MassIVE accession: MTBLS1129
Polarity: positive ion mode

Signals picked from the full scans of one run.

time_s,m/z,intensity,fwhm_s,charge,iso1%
452,465.255,2.8e3,4,-,-
452,624.315,4.1e3,4,-,-
452,334.203,1.0e4,3,1,17
452,238.222,9.8e3,3,-,-
452,318.227,8.4e3,3,1,29
452,293.178,6.8e3,3,1,18
452,255.232,6.7e3,3,-,-
453,219.210,1.8e4,3,-,-
453,742.775,1.7e4,2,-,-
453,753.361,1.5e4,3,1,35
453,796.543,1.2e4,3,1,35
453,360.209,8.2e3,3,2,54
453,754.362,5.4e3,3,-,-
453,755.493,4.5e3,4,-,-
453,757.374,4.0e3,4,-,-
453,490.215,4.0e3,3,-,-
453,721.556,3.4e3,3,-,-
454,377.185,1.7e4,3,2,46
454,804.398,1.3e4,3,1,35
454,325.138,1.2e4,3,1,14
454,529.256,9.2e3,3,1,32
454,703.449,9.0e3,3,1,42
454,378.185,8.4e3,3,2,41
454,714.950,6.8e3,2,-,-
454,585.315,5.7e3,2,1,33
454,781.394,3.2e3,2,1,55
454,107.048,2.9e3,3,-,-
454,641.370,2.7e3,6,-,-
455,327.215,1.8e4,3,1,32
455,221.154,1.7e4,3,-,-
455,484.435,1.4e4,3,1,29
455,583.324,1.2e4,13,1,31
455,740.482,6.1e3,5,-,-
455,624.318,4.5e3,14,-,-
455,712.450,3.4e3,2,-,-
455,607.458,2.5e3,6,-,-
455,733.380,1.7e4,3,1,45
455,305.562,1.6e4,2,-,-
455,259.170,1.6e4,3,1,18
455,850.551,1.3e4,3,-,-
455,341.303,1.1e4,15,1,23
455,235.169,9.9e3,3,1,23
455,768.574,8.2e3,5,-,-
455,510.454,8.0e3,3,1,35
455,687.384,7.5e3,3,1,47
455,565.312,7.4e3,14,1,29
455,207.136,5.4e3,3,-,-
455,365.161,5.0e3,3,-,-
455,594.485,4.8e3,28,-,-
455,128.061,3.1e3,3,-,-
455,245.227,3.0e3,3,-,-
455,876.569,2.9e3,3,1,42
455,592.468,2.8e3,25,-,-
455,203.179,2.6e3,3,-,-
456,118.064,1.6e4,26,1,9
456,669.416,1.4e4,4,1,41
456,782.851,1.3e4,3,-,-
456,411.181,9.0e3,5,1,26
456,687.390,7.7e3,3,1,45
456,359.166,5.9e3,3,-,-
456,271.279,4.8e3,4,-,-
456,753.536,4.5e3,4,-,-
456,417.198,2.8e3,4,-,-
456,629.547,2.7e3,40,1,41
456,115.055,2.7e3,3,-,-
456,623.314,1.7e4,15,-,-
456,645.297,3.2e3,17,-,-
456,747.600,2.9e3,15,1,45
456,429.155,2.9e3,5,-,-
456,480.341,6.0e3,4,1,24
456,111.019,2.7e3,7,-,-
457,480.348,5.7e3,4,1,25
457,407.254,4.6e3,11,-,-
457,731.540,3.7e3,11,-,-
457,633.521,3.5e3,4,1,48
457,343.788,5.2e3,51,-,-
457,313.273,1.9e4,3,1,19
457,502.330,2.7e3,8,-,-
457,410.471,2.7e3,3,-,-
457,425.287,8.4e3,3,1,24
457,400.304,3.5e3,3,-,-
458,544.374,3.8e3,5,1,41
458,484.468,3.4e3,2,-,-
458,142.984,3.8e3,7,-,-
458,280.098,3.6e3,9,-,-
458,111.091,3.0e3,3,-,-
458,384.310,2.7e3,1,-,-
459,445.331,3.9e3,13,-,-
459,280.095,3.8e3,12,-,-
459,516.385,3.1e3,4,-,-
459,578.416,2.8e3,15,-,-
459,220.023,2.7e3,15,-,-
459,709.493,4.6e3,23,-,-
459,751.412,3.8e3,2,-,-
459,460.274,3.1e3,3,-,-
459,392.287,2.8e3,5,-,-
459,369.209,1.1e4,3,1,22
459,354.335,7.4e3,2,1,22
459,229.139,4.5e3,11,-,-
460,387.181,1.5e4,4,1,23
460,229.142,5.0e3,4,-,-
460,336.325,4.5e3,5,-,-
460,174.127,4.2e3,3,-,-
460,388.181,3.5e3,3,-,-
460,375.226,1.1e4,3,-,-
460,506.360,4.4e3,5,-,-
460,606.554,3.4e3,43,-,-
461,259.242,3.7e3,3,-,-
461,689.400,2.6e3,3,1,40
461,360.221,8.0e3,4,-,-
461,447.249,4.3e3,14,-,-
461,601.516,3.4e3,42,-,-
461,163.147,3.2e3,3,-,-
461,334.165,3.1e3,4,-,-
461,365.195,2.8e3,3,-,-
461,876.569,1.0e4,3,1,42
461,344.242,8.9e3,4,1,35
461,605.550,8.7e3,63,-,-
461,848.538,8.2e3,3,1,37
461,603.533,7.6e3,61,1,39
461,577.519,6.7e3,44,1,40
461,820.520,6.0e3,4,-,-
461,437.194,5.2e3,16,-,-
461,764.546,4.7e3,4,-,-
461,189.164,4.5e3,3,-,-
461,193.158,4.0e3,3,-,-
461,709.374,3.6e3,2,-,-
461,461.187,3.6e3,3,-,-
461,147.118,3.2e3,3,-,-
461,866.517,3.2e3,4,-,-
461,792.580,3.2e3,3,-,-
461,721.473,3.1e3,2,-,-
461,740.556,3.0e3,3,-,-
461,729.584,2.9e3,35,-,-
461,625.518,2.6e3,36,-,-
462,325.212,1.9e4,4,1,17
462,723.494,1.5e4,3,-,-
462,753.525,1.4e4,3,-,-
462,725.830,1.1e4,2,-,-
462,783.074,1.0e4,2,-,-
462,724.519,1.0e4,28,-,-
462,799.543,1.0e4,4,1,23
462,666.480,1.0e4,4,1,37
462,741.532,9.9e3,5,-,-
462,639.388,9.7e3,3,1,33
462,707.376,9.3e3,3,-,-
462,335.163,8.9e3,4,1,21
462,793.546,6.2e3,3,-,-
462,835.599,6.0e3,3,-,-
462,341.160,5.9e3,4,-,-
462,872.535,5.0e3,3,1,37
462,175.147,4.6e3,3,-,-
462,616.467,4.6e3,3,-,-
462,816.585,4.2e3,4,1,33
462,362.249,4.1e3,3,-,-
462,856.573,3.9e3,3,-,-
462,161.132,3.8e3,3,-,-
462,179.143,3.6e3,3,-,-
462,207.172,3.4e3,3,-,-
462,808.872,3.2e3,2,-,-
462,866.528,3.2e3,19,-,-
462,749.512,3.1e3,5,-,-
462,236.073,2.9e3,4,-,-
462,221.227,2.8e3,3,-,-
462,469.231,2.7e3,3,-,-
462,941.606,2.7e3,2,-,-
462,321.226,2.5e3,3,-,-
462,473.141,2.5e3,2,-,-
462,455.169,2.5e3,5,-,-
462,909.545,2.5e3,26,-,-
462,361.233,1.4e4,50,-,-
462,766.574,1.2e4,3,1,30
462,470.455,1.2e4,3,1,31
462,627.532,8.9e3,60,1,41
462,393.199,6.6e3,4,1,21
462,546.485,4.7e3,5,1,48
462,303.216,4.2e3,3,-,-
462,362.242,3.9e3,8,-,-
462,700.488,3.1e3,2,-,-
462,495.246,3.0e3,3,-,-
462,883.509,2.8e3,3,-,-
462,622.435,2.9e3,3,-,-
462,722.504,2.7e3,19,-,-
462,457.351,2.6e3,5,-,-
463,182.962,4.2e3,93,-,-
463,357.299,8.5e3,3,-,-
464,415.235,6.9e3,4,1,26
464,353.264,5.3e3,3,-,-
464,308.292,2.9e3,4,-,-
465,399.257,3.2e3,15,-,-
465,672.527,3.0e3,4,1,38
466,383.278,4.6e3,73,-,-
466,407.261,2.6e3,10,-,-
466,280.095,3.9e3,3,-,-
467,247.167,3.2e3,4,-,-
467,628.500,4.2e3,2,-,-
467,510.354,9.9e3,3,1,22
468,210.127,1.1e4,3,1,15
468,460.271,3.7e3,21,1,41
468,281.212,3.4e3,3,-,-
